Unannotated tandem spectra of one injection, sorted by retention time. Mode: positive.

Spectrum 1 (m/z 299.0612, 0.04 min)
m/z,intensity
73.0473,0.14
91.0577,0.19
93.0542,0.05
107.0745,0.03
210.1040,0.02
225.0417,0.06
227.0399,0.11
267.0185,0.04
268.9964,0.33
283.0500,0.22
284.0333,0.03
285.0276,1.00
299.0599,0.05

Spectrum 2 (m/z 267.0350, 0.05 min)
m/z,intensity
73.0472,0.69
91.0577,1.00
227.0219,0.10
229.0013,0.32
247.0120,0.09
252.9827,0.21
265.0192,0.19
267.0313,0.12

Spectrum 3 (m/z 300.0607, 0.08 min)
m/z,intensity
124.9917,0.16
223.1491,0.30
269.9960,0.23
286.0280,1.00

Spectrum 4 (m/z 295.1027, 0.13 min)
m/z,intensity
73.0473,0.18
91.0577,0.27
225.0426,0.14
229.0012,0.02
265.0192,0.05
266.9987,0.40
281.0506,0.22
283.0300,1.00

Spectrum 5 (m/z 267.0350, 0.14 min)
m/z,intensity
73.0473,0.62
91.0578,1.00
113.9170,0.07
229.0010,0.28
243.0144,0.07
252.9843,0.21
265.0201,0.11
267.0338,0.15

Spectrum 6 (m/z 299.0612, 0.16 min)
m/z,intensity
73.0474,0.11
75.0440,0.03
78.8809,0.03
91.0576,0.23
93.0546,0.08
227.0398,0.08
267.0152,0.04
268.9964,0.34
283.0485,0.20
285.0276,1.00
291.3142,0.03
299.0595,0.07

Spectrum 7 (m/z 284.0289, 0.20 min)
m/z,intensity
73.0472,0.21
91.0578,0.49
93.0550,0.14
269.9776,1.00
270.0009,0.52
275.8440,0.14

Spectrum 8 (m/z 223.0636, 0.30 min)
m/z,intensity
56.9654,0.16
73.0472,0.07
74.0969,0.03
91.0577,0.14
93.0542,0.03
98.9755,0.03
100.9912,0.07
112.9913,0.04
119.0020,0.04
120.0810,0.04
131.0015,0.28
149.0121,1.00
166.9844,0.06
167.0226,0.23
167.9832,0.02
172.0273,0.04
190.9846,0.02
207.0325,0.08
209.0116,0.13
220.9949,0.03
223.0661,0.30

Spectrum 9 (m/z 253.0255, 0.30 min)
m/z,intensity
53.0246,0.04
57.0704,0.11
133.0347,0.18
141.0543,0.16
146.0527,0.05
151.0451,0.06
161.0295,1.00
179.1062,0.07
197.1178,0.23
207.0707,0.16
223.1406,0.10
223.1640,0.06
225.0062,0.07
253.0247,0.25

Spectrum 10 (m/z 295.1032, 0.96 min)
m/z,intensity
73.0473,0.17
91.0578,0.29
223.1466,0.03
225.0426,0.16
229.0015,0.04
265.0194,0.06
266.9986,0.37
281.0515,0.21
283.0299,1.00

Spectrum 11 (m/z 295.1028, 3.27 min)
m/z,intensity
51.0196,0.05
73.0474,0.19
91.0577,0.27
225.0420,0.12
254.8289,0.06
265.0200,0.07
266.9985,0.46
281.0511,0.24
283.0302,1.00

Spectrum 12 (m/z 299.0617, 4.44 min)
m/z,intensity
164.9194,0.40
181.0129,0.96
223.1550,0.55
231.9846,0.49
283.0288,0.49
285.0296,1.00

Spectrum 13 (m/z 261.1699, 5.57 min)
m/z,intensity
151.0239,0.20
153.0032,0.10
155.0188,0.25
156.9983,0.06
167.0554,0.17
169.0346,0.95
171.0138,0.67
179.0553,0.14
181.0708,0.12
183.0501,0.19
195.0865,0.28
197.0658,1.00
199.0450,0.49
207.0865,0.13
209.1020,0.18
223.1179,0.49
225.0971,0.88
227.0765,0.30
235.1176,0.07
237.1335,0.22
251.1490,0.62
253.1285,0.36

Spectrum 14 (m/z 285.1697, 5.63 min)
m/z,intensity
137.0085,0.02
153.0032,0.12
155.0188,0.21
171.0137,1.00
219.0861,0.03
221.1019,0.06
237.0970,0.18

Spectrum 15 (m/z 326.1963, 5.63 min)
m/z,intensity
153.0031,0.15
155.0193,0.16
171.0138,1.00
215.8799,0.03
221.1014,0.08
237.0974,0.46
303.1808,0.21
303.3155,0.04

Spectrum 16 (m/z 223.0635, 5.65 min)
m/z,intensity
57.0704,0.10
73.0474,0.08
83.9138,0.04
91.0577,0.19
93.0549,0.04
149.0232,1.00
167.9953,0.05
207.0333,0.08
209.0113,0.13
223.0632,0.35

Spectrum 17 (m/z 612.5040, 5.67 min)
m/z,intensity
54.0692,0.05
57.0705,0.06
74.0970,1.00
219.0441,0.42
303.3246,0.12
352.1434,0.06

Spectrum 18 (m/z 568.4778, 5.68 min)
m/z,intensity
55.9376,0.05
57.0705,0.09
74.0969,1.00
202.1341,0.04
218.9085,0.17
218.9350,0.10
303.3211,0.08
429.7774,0.04

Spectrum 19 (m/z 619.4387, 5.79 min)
m/z,intensity
74.0967,0.15
125.9718,0.05
223.2119,0.13
479.8337,0.06
619.4384,1.00

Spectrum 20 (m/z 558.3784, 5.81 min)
m/z,intensity
57.0705,0.13
74.0969,1.00
133.1012,0.11
149.0958,0.03

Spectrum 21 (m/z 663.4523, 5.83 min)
m/z,intensity
57.0676,0.04
57.0703,0.25
83.0159,0.05
92.9436,0.05
96.9328,0.06
303.3368,0.12
327.0778,0.36
383.1409,0.45
439.2035,0.61
495.2641,1.00
551.3276,0.34
607.3844,0.07
663.4617,0.07

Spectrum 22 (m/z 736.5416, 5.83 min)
m/z,intensity
54.0841,0.05
57.0704,0.14
74.0969,1.00
103.8736,0.05
149.0488,0.06
212.9773,0.05
217.9986,0.05
219.2533,0.31
303.3217,0.07
329.8591,0.06
439.2005,0.08
495.2629,0.07
551.3255,0.08

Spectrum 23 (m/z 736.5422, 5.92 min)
m/z,intensity
57.0705,0.14
74.0969,1.00
303.3366,0.03
327.0772,0.03
383.1387,0.06
439.2032,0.07
495.2663,0.12
551.3275,0.07
607.3874,0.03

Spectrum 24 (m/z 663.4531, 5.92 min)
m/z,intensity
55.0283,0.03
57.0705,0.22
251.0463,0.03
303.3376,0.02
327.0779,0.38
383.1401,0.48
439.2027,0.63
495.2651,1.00
495.3497,0.03
551.2373,0.03
551.3275,0.37
607.2855,0.02
607.3864,0.10

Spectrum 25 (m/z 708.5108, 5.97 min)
m/z,intensity
57.0704,0.12
195.7921,0.05
251.0460,0.04
303.3125,0.08
316.0500,0.04
327.0777,0.23
383.1400,0.43
439.2024,0.61
450.8307,0.04
495.2646,1.00
551.3278,0.52
564.7873,0.04
580.1584,0.04
607.3914,0.36
663.4514,0.06

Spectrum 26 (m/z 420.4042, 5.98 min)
m/z,intensity
57.0706,0.17
71.0861,0.11
74.0969,1.00
85.1017,0.10
149.0235,0.09
157.1188,0.05
223.2142,0.10
281.8512,0.04
303.3255,0.05
357.7081,0.05
398.7861,0.05

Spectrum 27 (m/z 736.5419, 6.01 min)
m/z,intensity
57.0705,0.13
74.0969,1.00
327.0783,0.02
383.1401,0.05
439.2027,0.07
495.2652,0.12
551.3283,0.06
607.3890,0.03

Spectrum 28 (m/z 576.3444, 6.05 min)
m/z,intensity
57.0703,0.12
74.0970,1.00
203.0362,0.04
218.9307,0.30
278.7347,0.04
303.3311,0.10
439.1620,0.04

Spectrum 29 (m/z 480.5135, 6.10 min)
m/z,intensity
57.0706,0.11
58.9870,0.04
67.0972,0.04
71.0861,0.05
74.0968,0.06
90.9993,0.04
153.0359,0.04
256.2634,0.09
303.3271,0.16
453.8568,0.04
458.7537,0.04
480.5079,1.00

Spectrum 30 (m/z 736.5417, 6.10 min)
m/z,intensity
57.0705,0.14
74.0969,1.00
327.0776,0.03
383.1402,0.06
439.2028,0.08
495.2652,0.12
551.3276,0.06
607.3897,0.04

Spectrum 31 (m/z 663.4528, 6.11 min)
m/z,intensity
55.0281,0.04
57.0705,0.28
147.1169,0.03
251.0464,0.04
327.0775,0.48
383.1400,0.57
439.2025,0.71
495.2649,1.00
551.3274,0.34
607.3903,0.07

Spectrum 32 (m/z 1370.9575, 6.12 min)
m/z,intensity
110.0334,0.02
145.8565,0.02
223.2135,0.05
250.9623,0.03
327.0763,0.13
383.1396,0.21
439.2026,0.57
495.2653,1.00
495.3344,0.02
495.3479,0.04
551.3282,0.64
579.4979,0.03
607.3907,0.70
663.4531,0.40
680.8613,0.02

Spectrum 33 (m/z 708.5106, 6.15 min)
m/z,intensity
55.0282,0.04
57.0705,0.16
223.2093,0.03
327.0781,0.22
383.1398,0.43
439.2028,0.62
495.2653,1.00
495.3502,0.03
551.3279,0.56
607.3906,0.33
663.4532,0.08

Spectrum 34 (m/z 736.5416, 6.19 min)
m/z,intensity
57.0705,0.13
74.0969,1.00
327.0777,0.03
383.1400,0.06
439.2025,0.08
495.2650,0.14
551.3278,0.07
607.3903,0.04

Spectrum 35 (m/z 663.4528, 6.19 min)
m/z,intensity
55.0278,0.04
57.0705,0.25
147.1167,0.02
251.0463,0.03
327.0776,0.43
383.1400,0.52
439.2026,0.67
495.2650,1.00
551.3276,0.36
607.3910,0.07

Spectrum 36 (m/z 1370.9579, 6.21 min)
m/z,intensity
125.9289,0.03
162.2026,0.03
222.1311,0.03
303.3063,0.06
303.3410,0.06
327.0773,0.14
383.1409,0.28
439.2032,0.45
495.2653,1.00
495.3491,0.05
551.3279,0.46
607.3904,0.45
663.4579,0.38

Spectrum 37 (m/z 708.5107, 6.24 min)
m/z,intensity
55.0283,0.03
57.0704,0.16
223.1617,0.04
327.0770,0.22
383.1404,0.41
439.2027,0.59
495.1794,0.03
495.2649,1.00
495.3502,0.02
551.3275,0.54
551.4235,0.03
607.3904,0.32
663.4482,0.07

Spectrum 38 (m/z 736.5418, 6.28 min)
m/z,intensity
57.0705,0.13
74.0969,1.00
327.0781,0.03
383.1399,0.05
439.2025,0.09
495.2651,0.14
551.3278,0.07
607.3912,0.04

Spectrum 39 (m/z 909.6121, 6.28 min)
m/z,intensity
92.0279,0.06
117.9022,0.06
124.0869,1.00
141.9568,0.06
223.2083,0.14
247.1668,0.13
253.0481,0.08
432.9671,0.06
629.9677,0.06

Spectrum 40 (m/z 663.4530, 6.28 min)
m/z,intensity
55.0281,0.04
57.0705,0.26
147.1169,0.02
251.0473,0.03
327.0776,0.47
383.1402,0.52
439.2028,0.61
495.2652,1.00
551.3277,0.37
607.3900,0.08

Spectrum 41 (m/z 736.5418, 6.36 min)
m/z,intensity
57.0705,0.12
74.0969,1.00
219.7824,0.02
327.0767,0.03
383.1398,0.06
439.2026,0.08
495.2652,0.13
551.3281,0.06
607.3881,0.03

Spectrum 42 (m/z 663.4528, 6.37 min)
m/z,intensity
57.0705,0.17
66.0091,0.04
303.3153,0.09
326.3412,0.29
327.0782,0.35
383.1411,0.49
439.2029,0.59
495.2651,1.00
551.3262,0.31

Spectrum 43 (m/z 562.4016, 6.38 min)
m/z,intensity
57.0705,0.15
74.0970,1.00
189.8254,0.04
377.1860,0.06

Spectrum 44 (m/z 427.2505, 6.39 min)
m/z,intensity
74.0967,0.03
81.0702,0.05
197.0114,0.16
198.9907,0.18
213.0069,0.32
214.9856,0.64
217.0004,0.04
219.8578,0.11
229.0013,1.00
230.9805,0.10
232.9966,0.18
247.0116,0.23
248.9905,0.06
265.0739,0.21
279.0884,0.07
281.0689,0.18
295.0849,0.04
297.0634,0.19
315.0715,0.03
347.1512,0.04
363.1426,0.02
427.2512,0.47

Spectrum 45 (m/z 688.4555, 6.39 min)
m/z,intensity
57.0705,0.11
74.0970,1.00
91.0546,0.05
105.0701,0.04
133.1010,0.23
147.0804,0.06
149.0969,0.03
189.9651,0.02
209.1482,0.02
223.2033,0.04
250.1242,0.02
295.2393,0.02

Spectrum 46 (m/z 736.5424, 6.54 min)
m/z,intensity
57.0704,0.10
57.9062,0.04
74.0969,1.00
110.9000,0.05
223.1904,0.09
375.8372,0.05
439.2019,0.06
495.2627,0.14

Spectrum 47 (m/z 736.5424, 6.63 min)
m/z,intensity
57.0705,0.12
74.0970,1.00
88.9578,0.05
127.0208,0.06
223.1809,0.10
439.2062,0.10
495.2636,0.15

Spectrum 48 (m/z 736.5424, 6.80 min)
m/z,intensity
57.0705,0.10
74.0970,1.00
90.0394,0.06
100.9447,0.05
219.9302,0.13
219.9549,0.13
303.3088,0.06
495.2644,0.15
551.3260,0.16
607.3934,0.08
663.4496,0.10

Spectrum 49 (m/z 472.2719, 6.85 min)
m/z,intensity
74.0969,1.00
220.1490,0.08
220.1691,0.11
220.1892,0.08
303.3226,0.08
372.0594,0.06

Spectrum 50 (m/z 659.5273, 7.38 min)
m/z,intensity
57.0705,0.11
74.0970,0.71
223.1706,0.06
223.1919,0.04
290.8949,0.03
306.1245,0.11
362.1882,0.27
377.4274,0.03
418.2497,0.51
474.3129,1.00
530.3750,0.38
550.5222,0.04
586.4374,0.17

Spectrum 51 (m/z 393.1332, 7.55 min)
m/z,intensity
74.0969,1.00
208.0612,0.10
215.8281,0.06
220.0299,0.12
242.0722,0.07

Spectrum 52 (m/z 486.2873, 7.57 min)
m/z,intensity
63.0107,0.05
74.0968,1.00
104.0137,0.06
136.1362,0.05
219.2156,0.12
219.2202,0.10
219.2473,0.12
303.3165,0.08
400.0685,0.06

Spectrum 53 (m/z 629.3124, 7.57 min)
m/z,intensity
63.9305,0.05
66.9126,0.06
74.0969,1.00
126.8349,0.05
223.2003,0.07
223.2221,0.07
223.7869,0.06
230.2086,0.06
259.1680,0.15
288.0030,0.07
303.3230,0.09
303.3645,0.06
433.8072,0.06

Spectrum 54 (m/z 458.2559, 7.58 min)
m/z,intensity
74.0969,1.00
151.9017,0.05
221.7416,0.04
223.1521,0.05
303.3336,0.06
388.2999,0.05

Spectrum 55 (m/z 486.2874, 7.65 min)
m/z,intensity
74.0969,1.00
122.0517,0.06
219.2210,0.32
290.2338,0.05
303.3227,0.11

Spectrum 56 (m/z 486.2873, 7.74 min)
m/z,intensity
58.0180,0.07
74.0969,1.00
95.0720,0.06
219.2185,0.23
219.2449,0.15
253.8202,0.06
303.3261,0.14
308.3088,0.07
366.4233,0.07

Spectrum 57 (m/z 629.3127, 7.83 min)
m/z,intensity
53.9116,0.03
62.0275,0.03
64.9734,0.03
74.0970,1.00
94.1308,0.03
99.0721,0.03
120.0955,0.03
259.1679,0.08
303.3407,0.06
433.6884,0.03
505.0243,0.04

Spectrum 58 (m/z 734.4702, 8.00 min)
m/z,intensity
62.0350,0.03
66.8916,0.03
70.0649,0.03
124.9375,0.34
142.9482,0.08
167.9798,0.55
176.9933,0.04
185.9905,0.20
223.1855,0.09
223.2097,0.04
226.0211,0.07
299.1969,0.08
301.2110,0.08
413.2042,0.25
415.2209,0.13
435.1872,0.13
437.2030,0.09
478.2289,0.20
480.2437,0.07
691.4261,0.08
734.4691,1.00

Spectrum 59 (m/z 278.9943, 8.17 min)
m/z,intensity
74.9381,0.03
113.9638,0.07
115.9642,1.00
117.9790,0.05
125.9843,0.17
127.9644,0.07
128.0005,0.55
131.9748,0.03
133.9746,0.52
140.9955,0.06
146.0111,0.14
153.9343,0.03
155.9952,0.54
201.0042,0.03
213.9309,0.23
231.9420,0.20
255.9785,0.04

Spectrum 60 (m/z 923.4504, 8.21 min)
m/z,intensity
74.0970,1.00
75.0111,0.05
197.2369,0.06
259.1687,0.48
279.7771,0.05
303.3418,0.16
304.3318,0.05
791.0705,0.05
900.5784,0.07

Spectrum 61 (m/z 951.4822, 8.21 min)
m/z,intensity
74.0969,1.00
184.0753,0.05
193.1245,0.04
223.1949,0.10
259.1689,0.27
287.1994,0.11
577.6106,0.04
715.8966,0.04

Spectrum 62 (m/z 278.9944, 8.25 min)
m/z,intensity
63.9925,0.06
69.0001,0.07
71.9172,0.07
115.9642,1.00
125.9841,0.13
128.0004,0.61
133.9746,0.52
140.9953,0.09
146.0105,0.12
151.1218,0.06
155.9953,0.47
185.9338,0.07
195.0536,0.07
213.9315,0.15
231.9432,0.12

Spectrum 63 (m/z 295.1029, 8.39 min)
m/z,intensity
73.0471,0.20
76.0030,0.05
91.0577,0.33
204.9348,0.06
223.1992,0.10
225.0419,0.16
266.9981,0.37
281.0511,0.21
283.0300,1.00

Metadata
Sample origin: Pseudomonas donghuensis
Acquired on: Q Exactive HF
Strain: SVBP6
Title: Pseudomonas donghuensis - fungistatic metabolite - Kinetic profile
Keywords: Natural compounds, rhizobacteria, Membrane protein
